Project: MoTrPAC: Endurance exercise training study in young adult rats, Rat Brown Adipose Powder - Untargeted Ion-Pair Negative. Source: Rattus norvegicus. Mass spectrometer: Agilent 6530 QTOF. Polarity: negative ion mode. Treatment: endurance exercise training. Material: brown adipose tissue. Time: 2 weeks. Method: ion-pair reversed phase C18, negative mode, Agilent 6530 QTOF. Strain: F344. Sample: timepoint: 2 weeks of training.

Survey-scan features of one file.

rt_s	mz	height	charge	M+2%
420	522.955	2.4e3	-	-
420	454.962	2.4e3	-	-
420	410.930	2.1e3	-	-
421	290.961	6.5e3	-	-
421	372.962	4.6e3	-	-
421	446.098	3.7e3	-	-
421	255.984	3.6e3	-	-
421	390.932	3.4e3	-	-
422	274.991	4.4e3	-	-
422	356.995	4.3e3	-	-
422	350.110	2.2e3	-	-
423	242.966	2.2e3	-	-
424	229.012	4.0e3	-	-
424	392.963	3.3e3	-	-
424	236.947	2.1e3	-	-
424	490.984	2.1e3	-	-
425	236.971	5.3e3	-	-
425	522.962	3.1e3	-	-
425	482.982	2.6e3	-	-
425	408.980	2.2e3	-	-
426	505.001	7.1e3	-	-
426	276.941	5.7e3	-	-
426	432.980	4.8e3	-	-
426	498.983	4.5e3	-	-
426	282.959	4.1e3	-	-
426	346.297	3.7e3	1	-
426	514.983	3.7e3	-	-
426	143.991	3.7e3	-	-
426	516.956	3.5e3	-	-
426	416.982	3.4e3	-	-
426	117.929	2.8e3	-	-
426	347.012	2.7e3	-	-
426	580.988	2.5e3	-	-
426	587.003	2.3e3	-	-
427	234.976	1.1e4	-	-
427	340.997	9.1e3	-	-
427	398.982	7.5e3	-	-
427	463.012	5.5e3	-	-
427	374.993	5.1e3	-	-
427	480.985	5.1e3	-	-
427	358.946	5.1e3	-	-
427	316.979	5.0e3	-	-
427	305.023	4.5e3	-	-
427	387.026	4.4e3	-	-
427	438.994	3.9e3	-	-
427	243.027	3.8e3	-	-
427	474.967	3.7e3	-	-
427	99.926	3.5e3	-	-
427	440.960	3.5e3	-	-
427	456.995	3.1e3	-	-
427	219.978	3.0e3	-	-
427	318.974	2.6e3	-	-
427	556.971	2.4e3	-	-
427	598.957	2.4e3	-	-
427	540.972	2.3e3	-	-
427	364.960	2.3e3	-	-
427	334.977	2.1e3	-	-
427	311.014	2.1e3	-	-
427	353.953	2.1e3	-	-
427	258.991	2.1e3	-	-
428	401.044	5.8e3	-	-
428	100.934	3.5e3	-	-
428	400.978	3.4e3	-	-
428	119.947	3.3e3	-	-
428	434.951	3.0e3	-	-
429	782.060	9.1e3	1	-
429	1086.139	6.9e3	1	20
429	856.098	5.2e3	-	-
429	178.018	4.4e3	-	-
429	270.932	4.3e3	-	-
429	491.057	3.0e3	-	-
429	1004.134	3.0e3	-	-
429	726.040	3.0e3	-	-
429	328.937	2.2e3	-	-
430	720.056	8.1e3	-	-
430	747.081	7.6e3	-	-
430	576.030	7.4e3	-	-
430	892.120	6.4e3	1	20
430	774.096	5.4e3	1	-
430	906.135	3.3e3	-	-
430	1016.640	3.0e3	-	-
430	951.605	2.6e3	-	-
430	727.102	2.5e3	-	-
430	963.155	2.4e3	-	-
430	551.045	2.3e3	-	-
430	832.101	2.2e3	-	-
431	613.072	2.7e3	-	-
431	984.156	2.7e3	-	-
431	681.075	2.6e3	-	-
432	408.013	3.8e3	1	-
432	60.215	2.6e3	-	-
432	69.188	2.1e3	-	-
433	99.117	4.9e3	-	-
433	60.268	3.1e3	-	-
433	60.319	3.0e3	-	-
435	559.027	3.0e3	-	-
435	960.592	2.3e3	2	-
435	952.113	2.1e3	-	-
436	698.078	8.5e3	1	45
436	1012.631	7.6e3	2	-
436	638.024	6.7e3	1	-
436	954.613	5.8e3	2	-
436	1064.623	4.8e3	2	-
436	603.049	4.0e3	-	-
436	673.093	3.7e3	2	-
436	418.970	3.2e3	-	-
436	196.029	3.0e3	-	-
436	820.091	2.9e3	1	-
436	802.027	2.9e3	-	-
436	578.024	2.8e3	-	-
436	1023.621	2.7e3	2	-
436	962.594	2.6e3	-	-
436	787.114	2.2e3	-	-
436	681.577	2.1e3	-	-
437	720.053	9.9e3	1	38
437	782.060	9.7e3	1	-
437	1015.638	7.5e3	2	-
437	922.131	4.0e3	1	-
437	856.096	3.4e3	-	-
437	270.932	3.1e3	-	-
437	1004.134	2.8e3	-	-
437	655.994	2.5e3	-	-
437	766.087	2.4e3	-	-
437	730.087	2.4e3	-	-
437	804.043	2.3e3	-	-
437	880.032	2.2e3	-	-
437	842.071	2.1e3	-	-
437	660.010	2.1e3	-	-
438	726.042	3.9e3	1	-
438	1108.117	3.6e3	1	-
439	1023.102	3.7e3	1	-
439	642.095	2.2e3	-	-
440	385.040	5.9e3	-	-
440	1029.117	3.4e3	1	-
440	1105.107	3.3e3	-	-
440	1127.091	3.0e3	-	-
440	511.011	2.7e3	-	-
440	215.921	2.2e3	-	-
441	421.970	7.5e3	-	-
441	420.018	7.3e3	-	-
441	344.027	6.7e3	-	-
441	502.015	6.0e3	-	-
441	494.057	4.5e3	-	-
441	667.078	4.4e3	-	-
441	442.004	4.1e3	-	-
441	480.033	3.5e3	-	-
441	429.009	3.5e3	-	-
441	582.075	2.9e3	-	-
441	475.975	2.3e3	-	-
441	492.000	2.1e3	-	-
442	426.029	9.5e3	-	-
442	143.992	5.6e3	-	-
442	219.978	4.8e3	-	-
442	508.031	3.9e3	-	-
442	523.996	2.8e3	-	-
442	437.983	2.3e3	-	-
442	380.003	2.2e3	-	-
442	343.970	2.2e3	-	-
442	319.956	2.1e3	-	-
443	259.022	5.7e3	-	-
443	358.946	4.8e3	-	-
443	382.011	2.5e3	-	-
443	173.013	2.1e3	-	-
444	438.990	3.1e3	-	-
444	347.011	2.8e3	-	-
444	604.970	2.4e3	-	-
444	343.997	2.2e3	-	-
444	464.985	2.1e3	-	-
445	340.996	1.0e4	1	-
445	463.012	8.6e3	-	-
445	305.024	7.1e3	-	-
445	498.984	6.6e3	1	-
445	316.979	5.4e3	-	-
445	119.947	4.3e3	-	-
445	282.959	3.5e3	-	-
445	434.950	3.1e3	1	-
445	425.973	3.1e3	-	-
445	176.988	2.7e3	-	-
445	99.926	2.6e3	-	-
445	514.983	2.6e3	-	-
445	507.976	2.3e3	-	-
445	237.949	2.2e3	-	-
445	520.985	2.0e3	-	-
446	505.001	1.0e4	-	-
446	374.992	5.6e3	-	-
446	276.941	4.2e3	-	-
446	587.004	4.0e3	-	-
446	100.934	3.7e3	-	-
446	474.967	3.7e3	-	-
446	350.978	3.4e3	-	-
446	598.955	3.2e3	-	-
446	223.020	3.1e3	-	-
446	432.980	2.9e3	-	-
446	438.996	2.8e3	-	-
446	301.979	2.6e3	-	-
446	383.985	2.2e3	-	-
446	483.966	2.2e3	-	-
446	382.983	2.1e3	-	-
447	398.982	8.7e3	-	-
447	387.027	6.9e3	-	-
447	480.986	6.8e3	1	-
447	580.987	4.6e3	1	-
447	400.980	4.0e3	-	-
447	334.977	3.0e3	-	-
447	511.019	2.5e3	-	-
447	700.117	2.5e3	-	-
447	274.992	2.4e3	-	-
447	258.991	2.2e3	-	-
448	556.970	3.4e3	1	44
448	562.979	2.7e3	-	-
448	131.945	2.5e3	-	-
448	476.964	2.5e3	-	-
449	115.997	2.8e3	-	-
450	187.981	6.8e3	-	-
450	113.023	5.3e3	-	-
450	185.007	3.9e3	-	-
450	468.989	3.5e3	-	-
450	393.009	3.3e3	-	-
450	349.012	3.0e3	-	-
450	442.973	2.9e3	-	-
451	1024.006	4.2e3	-	-
451	271.011	3.1e3	-	-
451	606.988	3.0e3	-	-
451	348.971	2.4e3	-	-
451	513.016	2.2e3	-	-
451	161.013	2.2e3	-	-
452	355.004	1.1e4	-	-
452	480.995	9.6e3	-	-
452	85.028	4.5e3	-	-
452	157.012	4.1e3	-	-
452	437.005	3.3e3	-	-
452	75.009	2.6e3	-	-
452	206.982	2.3e3	-	-
453	189.008	5.5e3	-	-
453	342.996	4.1e3	-	-
453	342.076	3.6e3	-	-
453	476.102	3.3e3	-	-
453	87.010	3.2e3	-	-
453	534.979	2.1e3	-	-
454	320.093	8.9e3	-	-
454	311.015	5.4e3	-	-
454	425.000	4.7e3	-	-
454	313.989	3.5e3	-	-
454	432.113	3.2e3	-	-
454	466.991	3.1e3	-	-
454	524.979	2.2e3	-	-
455	318.977	2.9e3	-	-
455	415.000	2.6e3	-	-
456	59.015	9.9e3	-	-
456	282.959	3.6e3	-	-
456	490.989	3.0e3	-	-
456	236.948	2.3e3	-	-
456	408.988	2.3e3	-	-
456	572.990	2.3e3	-	-
457	463.013	8.2e3	-	-
457	545.015	2.4e3	-	-
457	424.002	2.2e3	-	-
457	254.965	2.1e3	-	-
457	524.971	2.0e3	1	-
458	456.994	4.7e3	-	-
458	356.994	2.7e3	-	-
458	215.922	2.4e3	-	-
458	677.101	2.3e3	-	-
458	382.990	2.1e3	-	-
458	215.185	2.1e3	-	-
459	498.985	6.1e3	-	-
459	598.958	3.4e3	-	-
460	505.001	9.4e3	1	-
460	296.185	6.4e3	-	-
460	143.992	6.2e3	-	-
460	347.013	4.0e3	-	-
460	438.990	3.6e3	-	-
460	556.972	3.3e3	-	-
460	119.948	2.8e3	-	-
460	218.008	2.7e3	-	-
460	343.969	2.6e3	-	-
460	425.033	2.5e3	-	-
460	277.181	2.1e3	-	-
461	480.985	7.0e3	1	-
461	115.921	5.0e3	-	-
461	440.962	4.4e3	-	-
461	358.948	4.3e3	-	-
461	469.030	3.6e3	-	-
461	522.966	3.5e3	1	-
461	223.020	3.4e3	-	-
461	520.988	3.3e3	-	-
461	176.989	3.2e3	-	-
461	378.188	3.2e3	-	-
461	299.160	2.9e3	-	-
461	507.978	2.9e3	-	-
461	536.175	2.2e3	-	-
462	340.996	9.8e3	-	-
462	398.982	7.7e3	1	-
462	387.027	7.4e3	-	-
462	306.050	6.8e3	-	-
462	416.983	4.2e3	-	-
462	454.175	4.0e3	1	-
462	383.984	3.4e3	-	-
462	456.997	3.3e3	-	-
462	390.144	3.1e3	-	-
462	472.147	2.7e3	-	-
462	540.973	2.5e3	-	-
462	464.994	2.4e3	-	-
462	562.986	2.3e3	-	-
462	353.076	2.2e3	-	-
462	662.985	2.1e3	-	-
463	305.025	9.6e3	-	-
463	132.924	7.4e3	-	-
463	580.987	4.0e3	-	-
463	188.018	2.8e3	-	-
463	350.979	2.5e3	-	-
463	604.971	2.3e3	-	-
463	518.953	2.3e3	-	-
464	372.171	4.6e3	-	-
464	409.994	4.3e3	-	-
464	587.004	4.2e3	-	-
464	516.956	4.2e3	-	-
464	425.974	3.3e3	-	-
464	651.038	3.0e3	-	-
464	511.228	2.9e3	-	-
464	571.028	2.7e3	-	-
464	629.052	2.2e3	-	-
464	494.201	2.1e3	-	-
464	402.969	2.1e3	-	-
465	407.019	5.8e3	1	-
465	489.022	4.1e3	-	-
465	390.001	2.1e3	-	-
465	441.969	2.0e3	-	-
466	259.023	1.0e4	-	-
466	341.023	7.1e3	-	-
466	363.008	3.5e3	-	-
466	445.010	2.9e3	-	-
466	237.951	2.3e3	-	-
466	501.961	2.2e3	-	-
466	602.990	2.1e3	-	-
467	219.978	5.4e3	-	-
467	344.000	4.6e3	-	-
468	200.955	3.0e3	-	-
468	429.015	2.9e3	-	-
469	168.991	4.3e3	-	-
469	360.972	3.5e3	-	-
469	301.980	2.3e3	-	-
470	96.970	7.6e3	-	-
470	253.969	4.4e3	-	-
470	222.953	2.4e3	-	-
470	250.994	2.2e3	-	-
470	285.933	2.2e3	-	-
472	599.986	2.9e3	-	-
472	605.040	2.4e3	-	-
473	839.042	1.0e4	1	13
473	583.059	7.8e3	1	-
473	438.970	6.1e3	1	-
473	861.026	5.6e3	1	-
473	78.960	5.1e3	-	-
473	511.037	5.0e3	1	-
473	495.039	4.3e3	1	-
473	471.040	3.6e3	-	-
473	465.026	3.3e3	-	-
473	553.046	2.7e3	-	-
473	524.982	2.5e3	-	-
473	103.041	2.4e3	-	-
473	424.968	2.2e3	-	-
473	547.026	2.1e3	-	-
474	423.971	9.9e3	-	-
474	429.988	9.3e3	-	-
474	503.000	5.7e3	1	-
474	1163.081	5.3e3	1	-
474	481.017	4.9e3	1	-
474	1031.031	4.8e3	1	24
474	1100.043	4.6e3	1	-
474	1185.059	4.5e3	1	24
474	767.022	3.6e3	1	-
474	442.985	3.4e3	-	-
474	211.002	3.0e3	-	-
474	789.004	2.9e3	-	-
474	832.986	2.9e3	-	-
474	528.019	2.8e3	-	-
474	745.032	2.8e3	-	-
474	525.044	2.6e3	-	-
474	509.017	2.6e3	1	-
474	1004.075	2.4e3	-	-
474	1116.011	2.4e3	-	-
474	986.139	2.3e3	1	-
474	1166.091	2.2e3	-	-
475	427.014	9.8e3	1	-
475	386.024	7.9e3	-	-
475	1009.048	7.3e3	1	18
475	486.968	6.3e3	-	-
475	748.008	6.2e3	1	-
475	691.028	5.3e3	-	-
475	685.016	4.5e3	-	-
475	302.004	4.2e3	-	-
475	441.946	3.7e3	-	-
475	769.989	3.6e3	-	-
475	280.023	3.4e3	-	-
475	1094.026	3.3e3	1	-
475	483.992	2.9e3	-	-
475	768.972	2.9e3	-	-
475	523.947	2.5e3	-	-
475	1113.041	2.3e3	-	-
